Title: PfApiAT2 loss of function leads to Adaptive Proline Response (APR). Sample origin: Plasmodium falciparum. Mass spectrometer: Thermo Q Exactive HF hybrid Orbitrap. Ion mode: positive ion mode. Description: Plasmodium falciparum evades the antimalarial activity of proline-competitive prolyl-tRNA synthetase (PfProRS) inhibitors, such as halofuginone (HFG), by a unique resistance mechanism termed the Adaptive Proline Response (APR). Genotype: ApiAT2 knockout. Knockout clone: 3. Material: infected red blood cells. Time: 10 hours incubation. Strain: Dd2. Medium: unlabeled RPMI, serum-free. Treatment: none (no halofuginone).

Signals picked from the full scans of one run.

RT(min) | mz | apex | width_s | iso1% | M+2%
6.54 | 89.841 | 2.7e5 | 1 | - | -
6.55 | 792.588 | 1.8e6 | 4 | 50 | -
6.55 | 790.573 | 7.1e5 | 3 | 52 | -
6.55 | 780.588 | 4.7e5 | 3 | 47 | 9
6.55 | 780.632 | 3.8e5 | 3 | 45 | -
6.55 | 164.091 | 5.1e5 | 10 | - | -
6.55 | 93.067 | 3.5e5 | 1 | - | -
6.56 | 92.956 | 8.6e5 | 2 | - | -
6.56 | 90.176 | 5.6e5 | 4 | - | -
6.56 | 307.143 | 4.3e5 | 4 | 22 | -
6.56 | 228.195 | 3.7e5 | 1 | - | -
6.56 | 338.341 | 3.7e5 | 1 | - | -
6.56 | 617.179 | 3.6e5 | 1 | - | -
6.56 | 92.844 | 3.4e5 | 4 | - | -
6.57 | 90.065 | 1.7e6 | 2 | - | -
6.57 | 214.081 | 3.4e5 | 7 | - | -
6.57 | 89.840 | 1.4e6 | 5 | - | -
6.57 | 92.732 | 7.1e5 | 3 | - | -
6.57 | 89.840 | 5.8e5 | 2 | - | -
6.58 | 89.953 | 7.8e5 | 2 | - | -
6.58 | 89.617 | 4.2e5 | 1 | - | -
6.58 | 90.175 | 3.5e5 | 1 | - | -
6.58 | 90.065 | 2.0e6 | 3 | - | -
6.58 | 92.956 | 1.2e6 | 2 | - | -
6.58 | 90.177 | 9.8e5 | 3 | - | -
6.58 | 93.068 | 6.2e5 | 3 | - | -
6.58 | 92.954 | 4.6e5 | 2 | - | -
6.58 | 284.121 | 1.2e6 | 4 | 20 | 8
6.58 | 90.064 | 8.1e5 | 3 | - | -
6.58 | 114.066 | 6.0e5 | 5 | - | -
6.59 | 764.557 | 3.7e5 | 4 | - | -
6.59 | 130.159 | 2.2e6 | 3 | - | -
6.60 | 796.618 | 1.4e6 | 4 | 55 | -
6.60 | 89.618 | 8.1e5 | 3 | - | -
6.60 | 89.729 | 3.9e5 | 3 | - | -
6.60 | 89.616 | 3.3e5 | 3 | - | -
6.60 | 796.582 | 2.5e6 | 4 | 47 | -
6.60 | 89.953 | 1.1e6 | 2 | - | -
6.60 | 778.572 | 3.5e5 | 3 | 65 | -
6.61 | 752.556 | 7.4e5 | 3 | 47 | -
